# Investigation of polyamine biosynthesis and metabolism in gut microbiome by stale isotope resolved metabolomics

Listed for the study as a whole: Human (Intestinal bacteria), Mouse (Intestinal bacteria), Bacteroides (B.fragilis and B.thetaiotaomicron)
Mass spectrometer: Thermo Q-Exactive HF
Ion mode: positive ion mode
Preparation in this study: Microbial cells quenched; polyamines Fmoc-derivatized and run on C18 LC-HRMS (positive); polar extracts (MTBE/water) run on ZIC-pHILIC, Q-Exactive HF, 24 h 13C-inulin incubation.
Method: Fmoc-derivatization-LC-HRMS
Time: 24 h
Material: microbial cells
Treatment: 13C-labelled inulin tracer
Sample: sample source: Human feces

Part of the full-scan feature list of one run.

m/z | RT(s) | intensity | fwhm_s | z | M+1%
80.0501 | 1006 | 1.4e6 | 1 | - | -
120.0240 | 1006 | 1.2e6 | 2 | - | -
224.1277 | 1006 | 9.9e5 | 47 | - | -
143.0394 | 1007 | 1.9e6 | 4 | - | -
130.1192 | 1007 | 9.6e5 | 3 | - | -
120.0237 | 1007 | 1.5e6 | 3 | - | -
179.0853 | 1008 | 1.6e6 | 8 | 1 | 14
89.0602 | 1009 | 2.7e6 | 2 | - | -
91.0394 | 1009 | 1.6e6 | 10 | 1 | 2
130.1199 | 1009 | 8.3e5 | 2 | 1 | 12
137.0596 | 1009 | 6.2e5 | 91 | - | -
101.0964 | 1009 | 1.4e6 | 5 | - | -
100.5108 | 1009 | 1.1e6 | 2 | - | -
83.0861 | 1009 | 5.4e5 | 16 | 1 | 10
130.1546 | 1010 | 2.8e6 | 7 | - | -
81.0704 | 1010 | 2.0e6 | 3 | - | -
130.1990 | 1010 | 9.2e5 | 5 | - | -
275.2577 | 1010 | 6.3e5 | 85 | - | -
120.0237 | 1010 | 1.7e6 | 2 | - | -
116.0528 | 1011 | 1.7e6 | 12 | - | -
85.0653 | 1011 | 8.4e5 | 10 | - | -
199.1803 | 1011 | 5.0e5 | 216 | - | -
153.1272 | 1011 | 2.6e6 | 2 | - | -
120.0237 | 1011 | 2.0e6 | 2 | - | -
91.0394 | 1011 | 1.6e6 | 4 | - | -
114.0915 | 1011 | 3.0e6 | 24 | - | -
104.0497 | 1012 | 1.3e6 | 1 | - | -
280.1621 | 1012 | 7.6e5 | 209 | - | -
102.0916 | 1012 | 7.2e5 | 26 | - | -
355.1283 | 1012 | 6.7e5 | 1 | - | -
295.2871 | 1012 | 6.1e5 | 11 | - | -
115.1119 | 1012 | 1.1e6 | 43 | - | -
120.0237 | 1013 | 2.1e6 | 1 | - | -
139.1116 | 1013 | 1.6e6 | 44 | - | -
99.5125 | 1013 | 1.6e6 | 8 | - | -
88.1125 | 1014 | 2.4e6 | 3 | - | -
136.0214 | 1014 | 1.8e6 | 2 | - | -
80.0500 | 1014 | 1.3e6 | 5 | - | -
130.1987 | 1014 | 8.8e5 | 4 | - | -
79.0548 | 1014 | 1.7e6 | 14 | - | -
391.2836 | 1015 | 1.3e6 | 212 | - | -
129.1274 | 1015 | 8.0e5 | 41 | - | -
87.0809 | 1015 | 7.9e5 | 49 | - | -
102.0916 | 1015 | 7.3e5 | 26 | - | -
121.1013 | 1015 | 6.2e5 | 22 | - | -
120.0237 | 1017 | 2.8e6 | 7 | - | -
88.1125 | 1017 | 2.3e6 | 2 | - | -
143.0394 | 1017 | 2.1e6 | 10 | - | -
102.0133 | 1017 | 1.4e6 | 11 | - | -
89.0602 | 1017 | 2.7e6 | 3 | - | -
136.0214 | 1017 | 1.8e6 | 4 | - | -
79.0548 | 1017 | 1.6e6 | 5 | - | -
130.1988 | 1018 | 8.4e5 | 4 | - | -
148.0184 | 1018 | 6.1e5 | 77 | - | -
130.0081 | 1018 | 2.0e6 | 17 | 1 | 6
87.0445 | 1018 | 5.6e5 | 13 | - | -
114.0915 | 1018 | 2.8e6 | 4 | - | -
88.1125 | 1019 | 2.3e6 | 5 | - | -
102.0133 | 1019 | 1.5e6 | 3 | - | -
130.1640 | 1020 | 1.9e6 | 8 | 1 | 7
143.0394 | 1020 | 2.5e6 | 3 | - | -
99.5125 | 1020 | 1.2e6 | 2 | - | -
373.3030 | 1020 | 1.1e6 | 21 | - | -
130.1186 | 1020 | 8.3e5 | 4 | - | -
120.0237 | 1021 | 2.8e6 | 6 | - | -
104.0497 | 1021 | 1.7e6 | 1 | - | -
102.0133 | 1021 | 1.5e6 | 8 | 1 | 2
89.0601 | 1021 | 2.7e6 | 2 | - | -
130.0081 | 1022 | 2.1e6 | 2 | - | -
81.0704 | 1022 | 2.1e6 | 13 | - | -
101.0964 | 1022 | 1.5e6 | 21 | - | -
108.0527 | 1022 | 9.5e5 | 44 | - | -
114.0915 | 1022 | 2.7e6 | 3 | - | -
130.1990 | 1022 | 7.2e5 | 3 | - | -
104.0497 | 1023 | 3.1e6 | 2 | - | -
91.0394 | 1023 | 1.6e6 | 8 | - | -
106.9922 | 1023 | 1.0e6 | 17 | - | -
130.1642 | 1023 | 1.9e6 | 9 | - | -
130.1184 | 1023 | 7.2e5 | 2 | - | -
149.9773 | 1024 | 6.8e5 | 91 | - | -
130.1196 | 1024 | 7.4e5 | 4 | - | -
89.0602 | 1025 | 2.6e6 | 3 | - | -
81.0704 | 1025 | 2.0e6 | 7 | - | -
79.0548 | 1025 | 1.7e6 | 8 | - | -
161.0499 | 1026 | 7.4e5 | 33 | - | -
115.9642 | 1026 | 5.3e5 | 10 | - | -
130.0081 | 1026 | 1.8e6 | 2 | 1 | 6
136.0214 | 1027 | 1.8e6 | 2 | - | -
114.0915 | 1027 | 2.9e6 | 12 | - | -
130.1992 | 1027 | 6.2e5 | 6 | - | -
104.0497 | 1028 | 3.0e6 | 3 | - | -
89.0601 | 1028 | 2.5e6 | 2 | - | -
130.1542 | 1028 | 1.9e6 | 9 | - | -
116.0527 | 1029 | 1.7e6 | 7 | - | -
130.1183 | 1029 | 5.6e5 | 2 | - | -
130.1641 | 1029 | 1.5e6 | 32 | - | -
104.0497 | 1030 | 2.2e6 | 1 | - | -
136.0213 | 1030 | 1.8e6 | 3 | - | -
130.1197 | 1030 | 6.2e5 | 3 | - | -
120.0237 | 1030 | 2.4e6 | 9 | - | -
98.5124 | 1030 | 1.8e6 | 7 | - | -
102.0133 | 1030 | 1.2e6 | 32 | - | -
80.0500 | 1030 | 1.2e6 | 11 | - | -
176.0133 | 1030 | 7.1e5 | 194 | - | -
89.0601 | 1031 | 2.7e6 | 4 | - | -
91.0394 | 1031 | 1.7e6 | 3 | - | -
130.1652 | 1031 | 1.3e6 | 4 | - | -
113.9638 | 1033 | 2.3e6 | 4 | - | -
130.1665 | 1033 | 5.4e5 | 5 | - | -
153.1272 | 1033 | 3.0e6 | 189 | - | -
139.1115 | 1033 | 1.5e6 | 5 | - | -
101.0964 | 1033 | 1.4e6 | 2 | - | -
106.9921 | 1033 | 1.1e6 | 7 | - | -
130.1991 | 1033 | 5.9e5 | 8 | - | -
137.1322 | 1034 | 8.9e5 | 48 | - | -
130.0081 | 1034 | 1.7e6 | 5 | - | -
116.0527 | 1034 | 1.7e6 | 3 | - | -
130.9662 | 1035 | 7.2e5 | 9 | - | -
131.1647 | 1035 | 6.0e5 | 5 | - | -
141.9584 | 1035 | 8.5e5 | 5 | - | -
81.0704 | 1036 | 2.1e6 | 9 | 1 | 9
149.0447 | 1036 | 5.0e5 | 2 | - | -
91.0394 | 1037 | 1.7e6 | 6 | - | -
102.1280 | 1037 | 2.7e6 | 5 | - | -
115.1118 | 1037 | 9.7e5 | 3 | - | -
114.0915 | 1038 | 2.6e6 | 5 | - | -
87.0809 | 1038 | 8.3e5 | 3 | - | -
130.1186 | 1038 | 5.2e5 | 3 | - | -
91.0394 | 1038 | 1.6e6 | 3 | - | -
139.1116 | 1038 | 1.4e6 | 2 | - | -
106.9922 | 1038 | 9.7e5 | 4 | - | -
130.0081 | 1039 | 1.6e6 | 7 | - | -
130.1545 | 1039 | 1.3e6 | 10 | - | -
121.1012 | 1039 | 6.7e5 | 21 | - | -
116.0527 | 1040 | 1.6e6 | 2 | - | -
159.0650 | 1040 | 7.2e5 | 60 | - | -
89.0601 | 1040 | 2.8e6 | 5 | - | -
114.0916 | 1040 | 2.5e6 | 3 | - | -
79.0548 | 1040 | 1.9e6 | 4 | - | -
101.0964 | 1040 | 1.6e6 | 4 | - | -
143.0394 | 1041 | 1.2e6 | 4 | - | -
99.5125 | 1041 | 5.7e5 | 4 | - | -
102.0916 | 1041 | 6.4e5 | 3 | - | -
79.0548 | 1041 | 1.7e6 | 2 | - | -
130.9662 | 1041 | 1.1e6 | 7 | - | -
120.0237 | 1042 | 2.0e6 | 4 | 1 | 10
136.0214 | 1042 | 1.7e6 | 14 | - | -
101.0964 | 1042 | 1.6e6 | 5 | - | -
149.0447 | 1042 | 7.0e5 | 15 | - | -
135.1166 | 1043 | 1.2e6 | 57 | - | -
79.0548 | 1043 | 1.9e6 | 3 | - | -
89.0602 | 1043 | 2.9e6 | 8 | - | -
141.9584 | 1043 | 2.0e6 | 5 | - | -
81.0704 | 1044 | 2.2e6 | 3 | - | -
91.0394 | 1044 | 1.7e6 | 3 | - | -
130.9662 | 1044 | 1.4e6 | 3 | - | -
130.1549 | 1044 | 1.1e6 | 4 | - | -
106.9922 | 1044 | 1.1e6 | 4 | - | -
148.9768 | 1044 | 6.2e5 | 3 | - | -
355.0693 | 1044 | 6.1e5 | 205 | - | -
104.0499 | 1045 | 1.6e6 | 3 | - | -
148.9768 | 1045 | 7.6e5 | 2 | - | -
87.0445 | 1045 | 5.8e5 | 22 | - | -
130.1542 | 1045 | 1.3e6 | 10 | - | -
143.0394 | 1045 | 1.2e6 | 23 | - | -
102.0916 | 1045 | 6.8e5 | 7 | - | -
141.9585 | 1046 | 2.2e6 | 2 | - | -
116.0527 | 1046 | 1.7e6 | 7 | - | -
83.0860 | 1046 | 7.5e5 | 57 | - | -
106.9922 | 1046 | 9.1e5 | 3 | - | -
130.0080 | 1047 | 1.5e6 | 9 | - | -
80.0500 | 1047 | 1.0e6 | 4 | - | -
120.0237 | 1047 | 1.8e6 | 7 | - | -
115.1119 | 1047 | 1.1e6 | 6 | - | -
85.0653 | 1047 | 9.3e5 | 26 | - | -
101.0964 | 1048 | 1.5e6 | 10 | - | -
137.1323 | 1048 | 8.9e5 | 14 | - | -
102.1280 | 1048 | 2.2e6 | 1 | - | -
88.1125 | 1048 | 1.2e6 | 5 | - | -
148.9768 | 1048 | 6.8e5 | 3 | - | -
130.9662 | 1049 | 1.7e6 | 8 | - | -
130.1545 | 1050 | 1.1e6 | 9 | - | -
115.1119 | 1050 | 1.0e6 | 5 | - | -
129.1274 | 1050 | 8.2e5 | 11 | - | -
87.0045 | 1050 | 5.3e5 | 14 | - | -
116.0528 | 1051 | 1.7e6 | 3 | - | -
89.0602 | 1051 | 2.8e6 | 2 | - | -
79.0548 | 1051 | 1.7e6 | 2 | - | -
95.0859 | 1051 | 6.1e5 | 58 | 1 | 6
111.9685 | 1052 | 5.5e5 | 44 | - | -
130.1542 | 1052 | 1.1e6 | 8 | - | -
143.1429 | 1052 | 8.5e5 | 93 | - | -
89.0602 | 1052 | 2.6e6 | 3 | - | -
148.9768 | 1052 | 8.9e5 | 3 | - | -
141.9584 | 1053 | 2.8e6 | 2 | - | -
88.1125 | 1053 | 1.1e6 | 1 | - | -
130.9663 | 1053 | 1.8e6 | 3 | 1 | 2
110.0202 | 1053 | 5.2e5 | 7 | - | -
114.0915 | 1054 | 2.5e6 | 5 | - | -
139.1116 | 1054 | 1.5e6 | 4 | - | -
